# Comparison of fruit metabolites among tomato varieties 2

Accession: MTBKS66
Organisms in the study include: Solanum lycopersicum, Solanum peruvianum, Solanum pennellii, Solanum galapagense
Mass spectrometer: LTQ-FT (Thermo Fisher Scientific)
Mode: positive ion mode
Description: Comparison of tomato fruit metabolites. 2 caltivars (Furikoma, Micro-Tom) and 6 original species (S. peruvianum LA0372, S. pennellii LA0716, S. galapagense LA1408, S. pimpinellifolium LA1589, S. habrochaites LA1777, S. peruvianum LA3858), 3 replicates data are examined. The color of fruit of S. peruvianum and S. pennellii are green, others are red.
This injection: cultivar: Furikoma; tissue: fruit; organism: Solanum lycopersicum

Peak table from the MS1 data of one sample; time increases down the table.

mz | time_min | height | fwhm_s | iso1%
198.185 | 39.71 | 8.8e3 | 23 | -
266.233 | 39.74 | 3.4e4 | 47 | -
784.557 | 39.74 | 3.3e4 | 16 | -
782.620 | 39.74 | 6.2e3 | 15 | -
380.042 | 39.74 | 5.7e3 | 13 | -
1102.664 | 39.77 | 5.6e3 | 14 | -
540.629 | 39.77 | 5.5e3 | 45 | -
1123.643 | 39.80 | 6.1e3 | 21 | -
1141.512 | 39.80 | 4.2e3 | 13 | -
309.998 | 39.82 | 1.7e4 | 19 | -
249.206 | 39.85 | 2.9e4 | 39 | -
812.428 | 39.88 | 7.2e3 | 13 | -
142.098 | 39.99 | 1.5e4 | 28 | -
545.946 | 39.99 | 1.1e4 | 16 | -
454.288 | 39.99 | 8.8e3 | 11 | -
610.306 | 39.99 | 6.8e3 | 18 | -
236.188 | 40.01 | 5.4e3 | 18 | -
309.998 | 40.04 | 1.5e4 | 13 | -
783.592 | 40.04 | 1.3e4 | 18 | -
1132.747 | 40.04 | 8.3e3 | 13 | -
327.272 | 40.04 | 8.0e3 | 16 | -
142.098 | 40.07 | 1.5e4 | 10 | -
810.376 | 40.07 | 8.0e3 | 18 | -
781.538 | 40.07 | 6.7e3 | 47 | -
758.554 | 40.09 | 1.7e4 | 18 | -
377.046 | 40.09 | 7.8e3 | 21 | -
785.623 | 40.09 | 6.7e3 | 27 | -
1101.663 | 40.12 | 5.6e3 | 8 | -
338.346 | 40.12 | 3.6e3 | 11 | -
266.233 | 40.15 | 2.6e4 | 15 | -
1103.711 | 40.15 | 7.5e3 | 8 | -
1139.618 | 40.15 | 6.4e3 | 23 | -
1118.688 | 40.17 | 6.1e3 | 16 | -
612.210 | 40.17 | 5.0e3 | 11 | -
782.589 | 40.23 | 2.3e4 | 13 | -
1253.541 | 40.23 | 9.1e3 | 16 | -
759.558 | 40.23 | 5.7e3 | 13 | -
780.523 | 40.23 | 5.6e3 | 10 | -
546.281 | 40.26 | 1.2e4 | 15 | -
382.030 | 40.28 | 1.5e4 | 59 | -
810.886 | 40.28 | 1.2e4 | 22 | -
224.186 | 40.28 | 7.3e3 | 59 | -
309.998 | 40.31 | 1.8e4 | 18 | -
376.023 | 40.31 | 7.4e3 | 27 | -
786.575 | 40.31 | 6.9e3 | 22 | -
540.939 | 40.34 | 1.2e4 | 14 | -
338.338 | 40.34 | 8.8e3 | 27 | -
1101.662 | 40.34 | 8.5e3 | 14 | -
541.617 | 40.39 | 1.1e4 | 32 | -
756.558 | 40.42 | 1.2e4 | 45 | -
610.298 | 40.42 | 1.2e4 | 14 | -
327.272 | 40.42 | 8.7e3 | 13 | -
249.206 | 40.44 | 2.6e4 | 13 | -
381.036 | 40.44 | 2.2e4 | 13 | -
309.999 | 40.44 | 1.6e4 | 25 | -
817.518 | 40.44 | 9.9e3 | 19 | -
551.354 | 40.44 | 8.6e3 | 16 | -
339.346 | 40.47 | 1.7e4 | 9 | -
239.212 | 40.47 | 1.0e4 | 24 | -
610.216 | 40.47 | 6.7e3 | 17 | -
784.557 | 40.50 | 3.5e4 | 13 | -
541.275 | 40.50 | 8.3e3 | 39 | -
760.518 | 40.50 | 7.1e3 | 9 | -
1103.709 | 40.52 | 1.0e4 | 17 | -
271.189 | 40.60 | 6.8e3 | 14 | -
380.044 | 40.63 | 5.5e3 | 11 | -
1392.876 | 40.68 | 5.0e3 | 12 | -
381.037 | 40.70 | 2.3e4 | 15 | -
142.098 | 40.70 | 1.8e4 | 14 | -
545.947 | 40.70 | 1.1e4 | 17 | -
249.206 | 40.75 | 2.8e4 | 8 | -
785.609 | 40.75 | 1.4e4 | 69 | -
143.118 | 40.75 | 9.8e3 | 24 | -
1123.602 | 40.75 | 5.0e3 | 14 | -
540.622 | 40.78 | 1.1e4 | 26 | 89
379.044 | 40.78 | 6.9e3 | 43 | -
378.020 | 40.78 | 5.4e3 | 40 | -
609.311 | 40.80 | 7.7e3 | 60 | -
747.521 | 40.83 | 1.0e4 | 26 | -
745.503 | 40.83 | 9.9e3 | 12 | -
711.501 | 40.85 | 2.2e4 | 169 | -
1102.663 | 40.85 | 7.2e3 | 27 | -
327.272 | 40.85 | 7.1e3 | 14 | -
380.041 | 40.85 | 6.7e3 | 65 | -
540.625 | 40.88 | 5.5e3 | 9 | -
376.050 | 40.90 | 8.0e3 | 29 | -
545.946 | 40.93 | 9.9e3 | 16 | 97
540.644 | 40.93 | 6.2e3 | 15 | -
381.036 | 40.95 | 2.0e4 | 15 | -
308.001 | 40.95 | 1.8e4 | 9 | -
382.030 | 40.98 | 1.7e4 | 15 | -
1120.737 | 40.98 | 1.4e4 | 26 | -
810.384 | 40.98 | 1.3e4 | 83 | -
143.118 | 40.98 | 1.1e4 | 19 | -
712.504 | 40.98 | 8.2e3 | 10 | -
609.241 | 40.98 | 7.5e3 | 26 | -
380.043 | 40.98 | 6.2e3 | 7 | -
785.574 | 41.00 | 2.9e4 | 232 | -
266.233 | 41.00 | 2.8e4 | 57 | -
309.998 | 41.00 | 1.7e4 | 27 | -
239.212 | 41.00 | 1.0e4 | 53 | -
541.275 | 41.00 | 7.5e3 | 15 | -
610.215 | 41.00 | 5.1e3 | 10 | -
142.098 | 41.03 | 1.5e4 | 20 | -
1125.693 | 41.03 | 1.3e4 | 144 | -
740.527 | 41.03 | 1.3e4 | 97 | -
810.437 | 41.03 | 1.1e4 | 48 | -
780.536 | 41.03 | 7.5e3 | 23 | -
143.060 | 41.03 | 6.3e3 | 6 | -
394.330 | 41.05 | 6.7e3 | 13 | -
1118.688 | 41.08 | 6.3e3 | 21 | -
249.206 | 41.10 | 2.7e4 | 35 | -
540.604 | 41.10 | 1.6e4 | 82 | -
540.957 | 41.10 | 1.0e4 | 19 | -
787.596 | 41.10 | 9.8e3 | 4 | -
783.557 | 41.13 | 2.1e4 | 87 | -
810.939 | 41.15 | 1.0e4 | 10 | -
142.098 | 41.18 | 1.2e4 | 18 | -
759.557 | 41.20 | 1.2e4 | 36 | -
327.272 | 41.20 | 1.1e4 | 21 | -
1101.663 | 41.20 | 8.7e3 | 19 | -
1253.537 | 41.20 | 7.9e3 | 25 | -
381.037 | 41.23 | 2.1e4 | 15 | -
782.589 | 41.23 | 1.9e4 | 61 | -
712.504 | 41.23 | 9.1e3 | 25 | -
757.562 | 41.23 | 7.9e3 | 14 | -
1139.621 | 41.23 | 5.0e3 | 9 | -
611.278 | 41.25 | 7.4e3 | 32 | -
380.040 | 41.25 | 5.6e3 | 24 | -
785.623 | 41.28 | 9.6e3 | 101 | -
783.608 | 41.30 | 6.0e3 | 9 | -
784.604 | 41.33 | 3.6e4 | 288 | -
143.118 | 41.33 | 7.8e3 | 15 | -
381.036 | 41.35 | 2.1e4 | 12 | -
377.046 | 41.35 | 7.2e3 | 24 | -
1102.703 | 41.38 | 3.4e4 | 1407 | -
338.339 | 41.38 | 2.7e4 | 82 | -
249.206 | 41.38 | 2.4e4 | 21 | -
610.298 | 41.38 | 9.6e3 | 15 | -
224.186 | 41.38 | 9.5e3 | 16 | -
786.575 | 41.38 | 9.5e3 | 45 | -
1132.742 | 41.38 | 9.4e3 | 18 | -
1118.690 | 41.38 | 7.7e3 | 13 | -
784.636 | 41.38 | 7.1e3 | 18 | -
611.268 | 41.38 | 6.4e3 | 10 | -
786.610 | 41.40 | 3.1e4 | 344 | -
142.098 | 41.45 | 1.2e4 | 7 | -
540.622 | 41.45 | 9.8e3 | 19 | -
811.440 | 41.45 | 6.2e3 | 10 | -
787.612 | 41.48 | 2.0e4 | 245 | -
1141.667 | 41.48 | 1.1e4 | 93 | -
1103.708 | 41.48 | 1.1e4 | 57 | -
379.043 | 41.48 | 7.9e3 | 12 | -
376.050 | 41.50 | 6.6e3 | 71 | -
784.619 | 41.53 | 1.6e4 | 225 | -
810.886 | 41.53 | 1.1e4 | 7 | -
818.919 | 41.53 | 1.0e4 | 18 | -
812.426 | 41.53 | 8.9e3 | 6 | -
142.098 | 41.55 | 1.0e4 | 6 | -
541.617 | 41.55 | 9.9e3 | 43 | -
143.118 | 41.55 | 8.1e3 | 9 | -
377.945 | 41.55 | 4.6e3 | 12 | -
757.562 | 41.58 | 6.6e3 | 12 | -
338.349 | 41.58 | 5.7e3 | 9 | -
760.517 | 41.60 | 4.6e3 | 15 | -
1120.734 | 41.62 | 9.3e3 | 31 | -
611.277 | 41.62 | 5.8e3 | 37 | -
309.998 | 41.65 | 1.8e4 | 31 | -
609.312 | 41.65 | 7.7e3 | 62 | -
568.420 | 41.65 | 4.3e3 | 16 | -
541.274 | 41.67 | 7.3e3 | 13 | -
470.358 | 41.70 | 1.1e4 | 64 | -
378.020 | 41.70 | 6.4e3 | 52 | -
266.230 | 41.70 | 6.0e3 | 9 | -
758.617 | 41.72 | 5.6e3 | 9 | -
378.041 | 41.75 | 3.7e4 | 7 | -
327.272 | 41.75 | 8.6e3 | 26 | -
1118.686 | 41.75 | 5.0e3 | 13 | -
339.346 | 41.77 | 2.6e4 | 9 | -
142.098 | 41.77 | 1.1e4 | 22 | -
810.438 | 41.77 | 1.0e4 | 28 | -
540.958 | 41.77 | 8.4e3 | 40 | -
1124.647 | 41.77 | 4.3e3 | 13 | -
308.001 | 41.80 | 2.2e4 | 90 | -
698.487 | 41.80 | 1.6e4 | 12 | -
541.618 | 41.80 | 8.1e3 | 22 | -
235.175 | 41.80 | 7.8e3 | 24 | -
754.543 | 41.80 | 6.4e3 | 15 | -
741.530 | 41.80 | 4.3e3 | 13 | -
249.206 | 41.82 | 2.5e4 | 83 | -
539.623 | 41.82 | 9.5e3 | 10 | -
745.505 | 41.85 | 1.0e4 | 9 | -
552.419 | 41.85 | 7.0e3 | 55 | -
143.118 | 41.85 | 6.3e3 | 13 | -
785.609 | 41.87 | 1.5e4 | 48 | -
1123.643 | 41.87 | 1.1e4 | 52 | -
784.520 | 41.87 | 9.5e3 | 24 | -
469.348 | 41.87 | 7.7e3 | 54 | -
552.446 | 41.92 | 6.3e3 | 14 | -
1119.694 | 41.92 | 6.2e3 | 17 | -
309.998 | 41.95 | 1.6e4 | 8 | -
541.275 | 41.95 | 7.6e3 | 29 | -
1139.619 | 41.95 | 5.6e3 | 30 | -
339.341 | 41.95 | 4.9e3 | 9 | -
540.939 | 41.97 | 1.8e4 | 30 | -
382.030 | 41.97 | 1.6e4 | 80 | -
674.488 | 41.97 | 8.5e3 | 14 | -
142.098 | 42.00 | 8.8e3 | 11 | -
788.616 | 42.00 | 7.5e3 | 20 | -
788.529 | 42.00 | 6.1e3 | 12 | -
759.557 | 42.02 | 2.6e4 | 50 | -
742.545 | 42.02 | 6.8e3 | 11 | -
810.385 | 42.07 | 1.1e4 | 79 | 87
784.637 | 42.07 | 6.3e3 | 12 | -
552.431 | 42.10 | 3.5e4 | 86 | 26
697.485 | 42.10 | 3.3e4 | 401 | -
266.233 | 42.10 | 2.7e4 | 50 | -
345.283 | 42.10 | 9.4e3 | 41 | -
1132.746 | 42.10 | 7.2e3 | 22 | -
1118.689 | 42.10 | 6.8e3 | 23 | -
817.516 | 42.12 | 7.8e3 | 20 | -
198.186 | 42.12 | 7.2e3 | 29 | -
235.183 | 42.15 | 3.7e4 | 8 | -
812.426 | 42.23 | 9.8e3 | 13 | -
742.545 | 42.23 | 8.9e3 | 8 | -
142.098 | 42.25 | 1.4e4 | 21 | -
568.431 | 42.25 | 1.2e4 | 48 | -
772.592 | 42.25 | 6.1e3 | 10 | -
1124.643 | 42.28 | 7.1e3 | 10 | -
712.505 | 42.34 | 8.2e3 | 43 | -
380.043 | 42.36 | 6.9e3 | 27 | -
377.048 | 42.36 | 6.5e3 | 16 | -
551.417 | 42.39 | 1.4e4 | 67 | -
783.557 | 42.39 | 1.1e4 | 50 | -
469.348 | 42.39 | 7.6e3 | 18 | -
810.608 | 42.42 | 7.4e3 | 26 | -
789.553 | 42.47 | 1.8e4 | 88 | -
810.368 | 42.50 | 6.6e3 | 15 | -
551.406 | 42.50 | 4.6e3 | 13 | -
266.233 | 42.53 | 2.3e4 | 45 | -
541.617 | 42.53 | 1.1e4 | 35 | -
142.098 | 42.53 | 1.0e4 | 23 | -
143.118 | 42.53 | 8.1e3 | 16 | -
379.047 | 42.53 | 4.2e3 | 13 | -
788.551 | 42.55 | 3.6e4 | 91 | -
758.618 | 42.55 | 6.3e3 | 34 | -
609.293 | 42.58 | 3.4e4 | 23 | -
811.403 | 42.58 | 7.5e3 | 41 | -
568.431 | 42.61 | 1.3e4 | 18 | -
1120.739 | 42.61 | 9.2e3 | 31 | -
747.523 | 42.61 | 8.4e3 | 32 | -
551.438 | 42.61 | 8.1e3 | 21 | -
810.940 | 42.61 | 7.9e3 | 18 | -
380.044 | 42.61 | 6.3e3 | 16 | -
539.620 | 42.66 | 1.0e4 | 16 | -
1393.885 | 42.66 | 5.5e3 | 13 | -
610.301 | 42.69 | 9.5e3 | 66 | -
818.919 | 42.69 | 8.9e3 | 66 | -
1393.873 | 42.74 | 8.1e3 | 13 | -
271.189 | 42.74 | 5.5e3 | 14 | -
338.343 | 42.77 | 1.7e4 | 9 | -
345.283 | 42.77 | 9.4e3 | 30 | -
327.273 | 42.82 | 9.9e3 | 20 | -
381.037 | 42.85 | 2.1e4 | 17 | -
309.999 | 42.85 | 1.8e4 | 24 | -
772.592 | 42.85 | 7.4e3 | 8 | -
695.468 | 42.85 | 7.0e3 | 25 | -
376.050 | 42.85 | 6.5e3 | 25 | -
610.304 | 42.90 | 9.1e3 | 17 | -
541.274 | 42.90 | 5.8e3 | 16 | -
496.333 | 42.95 | 1.0e4 | 14 | -
745.505 | 42.95 | 7.3e3 | 25 | -
810.609 | 42.95 | 5.6e3 | 22 | -
785.625 | 42.95 | 5.5e3 | 27 | -
810.873 | 42.95 | 4.8e3 | 9 | -
609.260 | 42.98 | 1.4e4 | 20 | -
1141.670 | 42.98 | 1.2e4 | 31 | -
1495.760 | 42.98 | 1.0e4 | 8 | -
142.098 | 42.98 | 7.6e3 | 16 | -
788.616 | 42.98 | 6.1e3 | 20 | -
143.118 | 43.00 | 6.5e3 | 28 | -
758.618 | 43.08 | 5.9e3 | 26 | -
784.521 | 43.08 | 5.8e3 | 25 | -
1366.872 | 43.13 | 1.0e4 | 35 | 108
784.558 | 43.19 | 3.1e4 | 8 | -
381.037 | 43.19 | 2.2e4 | 28 | -
711.502 | 43.19 | 2.2e4 | 101 | -
810.441 | 43.19 | 9.1e3 | 41 | -
812.422 | 43.19 | 7.3e3 | 27 | -
235.175 | 43.19 | 6.4e3 | 72 | -
316.286 | 43.21 | 1.5e4 | 9 | -
380.029 | 43.26 | 2.2e4 | 38 | -
759.606 | 43.26 | 1.1e4 | 50 | -
698.490 | 43.29 | 1.4e4 | 25 | -
1367.858 | 43.29 | 1.3e4 | 44 | -
785.611 | 43.29 | 1.3e4 | 55 | -
540.939 | 43.29 | 1.1e4 | 86 | 68
609.312 | 43.29 | 9.3e3 | 41 | -
742.545 | 43.32 | 1.0e4 | 30 | -
783.556 | 43.32 | 6.8e3 | 22 | -
1123.725 | 43.32 | 4.1e3 | 12 | -
239.212 | 43.37 | 8.7e3 | 34 | -
394.328 | 43.37 | 7.8e3 | 14 | -
609.241 | 43.37 | 6.1e3 | 22 | -
955.625 | 43.39 | 2.6e4 | 37 | -
266.233 | 43.39 | 2.2e4 | 30 | -
615.492 | 43.39 | 1.0e4 | 12 | -
327.272 | 43.39 | 8.9e3 | 11 | -
142.098 | 43.39 | 8.7e3 | 12 | -
488.273 | 43.42 | 1.3e4 | 19 | -
782.542 | 43.42 | 9.9e3 | 31 | -
760.562 | 43.44 | 1.3e4 | 131 | -
540.623 | 43.44 | 8.9e3 | 28 | -
954.592 | 43.44 | 8.0e3 | 28 | -
610.300 | 43.44 | 6.1e3 | 8 | -
1101.661 | 43.44 | 5.9e3 | 19 | -
308.001 | 43.47 | 1.9e4 | 55 | -
810.940 | 43.47 | 4.9e3 | 11 | -
939.602 | 43.50 | 1.2e4 | 16 | -
712.504 | 43.50 | 1.1e4 | 8 | -
785.559 | 43.50 | 9.7e3 | 25 | -
810.886 | 43.50 | 7.3e3 | 30 | -
785.626 | 43.50 | 6.0e3 | 19 | -
695.470 | 43.52 | 5.2e3 | 12 | -
760.598 | 43.57 | 7.2e3 | 11 | -
613.473 | 43.60 | 1.5e4 | 37 | 60
381.037 | 43.63 | 1.9e4 | 13 | -
609.313 | 43.63 | 8.0e3 | 61 | -
378.020 | 43.63 | 7.3e3 | 82 | -
376.023 | 43.63 | 4.5e3 | 6 | -
470.359 | 43.65 | 7.7e3 | 20 | -
1139.615 | 43.65 | 5.7e3 | 44 | -
784.606 | 43.68 | 2.5e4 | 41 | -
308.001 | 43.68 | 2.1e4 | 47 | -
380.038 | 43.68 | 1.1e4 | 13 | -
380.044 | 43.68 | 9.6e3 | 9 | -
811.402 | 43.68 | 8.8e3 | 27 | -
810.440 | 43.68 | 8.7e3 | 11 | -
956.628 | 43.68 | 7.8e3 | 31 | -
541.273 | 43.68 | 5.3e3 | 19 | -
613.504 | 43.71 | 6.1e3 | 26 | -
786.576 | 43.71 | 4.7e3 | 8 | -
609.293 | 43.73 | 3.2e4 | 33 | -
266.233 | 43.73 | 2.2e4 | 11 | -
728.530 | 43.73 | 1.8e4 | 113 | -
488.775 | 43.73 | 8.9e3 | 11 | -
377.047 | 43.73 | 7.3e3 | 17 | -
1393.877 | 43.76 | 8.4e3 | 6 | -
610.262 | 43.76 | 6.8e3 | 23 | -
812.423 | 43.78 | 5.7e3 | 12 | -
309.999 | 43.81 | 1.9e4 | 55 | -
143.118 | 43.81 | 9.6e3 | 23 | -
266.233 | 43.83 | 2.1e4 | 8 | -
758.509 | 43.86 | 1.1e4 | 58 | 63
376.050 | 43.89 | 7.0e3 | 68 | -
785.556 | 43.94 | 8.7e3 | 19 | -
812.426 | 43.94 | 5.1e3 | 13 | -
759.592 | 43.96 | 2.6e4 | 197 | -
1366.861 | 43.96 | 1.9e4 | 28 | -
1101.663 | 43.96 | 8.7e3 | 17 | -
1118.687 | 43.96 | 7.4e3 | 50 | -
781.560 | 43.96 | 7.2e3 | 13 | -
811.401 | 43.99 | 7.9e3 | 17 | -
271.188 | 43.99 | 5.6e3 | 9 | -
761.584 | 44.02 | 1.7e4 | 70 | -
311.995 | 44.04 | 6.7e3 | 14 | -
540.622 | 44.04 | 6.7e3 | 40 | -
758.601 | 44.15 | 2.5e4 | 144 | -
712.505 | 44.15 | 1.1e4 | 41 | -
1103.712 | 44.15 | 1.1e4 | 90 | -
758.618 | 44.15 | 9.0e3 | 47 | -
785.611 | 44.15 | 8.6e3 | 16 | -
610.302 | 44.15 | 7.7e3 | 44 | -
381.032 | 44.15 | 5.9e3 | 36 | -
744.558 | 44.17 | 2.5e4 | 168 | -
1366.856 | 44.17 | 2.1e4 | 87 | -
235.175 | 44.17 | 7.3e3 | 104 | -
327.272 | 44.20 | 1.1e4 | 86 | -
811.402 | 44.20 | 8.1e3 | 28 | -
759.511 | 44.20 | 5.9e3 | 9 | -
309.999 | 44.23 | 1.7e4 | 39 | -
470.359 | 44.23 | 7.8e3 | 22 | -
541.286 | 44.25 | 1.7e4 | 9 | -
740.527 | 44.25 | 7.7e3 | 25 | -
609.240 | 44.25 | 7.4e3 | 42 | -
756.580 | 44.25 | 6.4e3 | 26 | -
380.029 | 44.28 | 2.7e4 | 82 | -
266.233 | 44.28 | 2.3e4 | 34 | -
249.207 | 44.28 | 2.1e4 | 45 | -
610.215 | 44.28 | 4.8e3 | 16 | -
345.283 | 44.30 | 1.2e4 | 44 | -
380.038 | 44.30 | 1.1e4 | 15 | -
239.212 | 44.30 | 8.2e3 | 9 | -
380.043 | 44.33 | 5.3e3 | 12 | -
142.098 | 44.35 | 6.1e3 | 8 | -
381.037 | 44.43 | 2.3e4 | 116 | -
673.484 | 44.43 | 1.9e4 | 123 | -
745.561 | 44.43 | 1.4e4 | 144 | -
379.035 | 44.48 | 1.4e4 | 134 | -
1367.878 | 44.48 | 1.2e4 | 14 | -
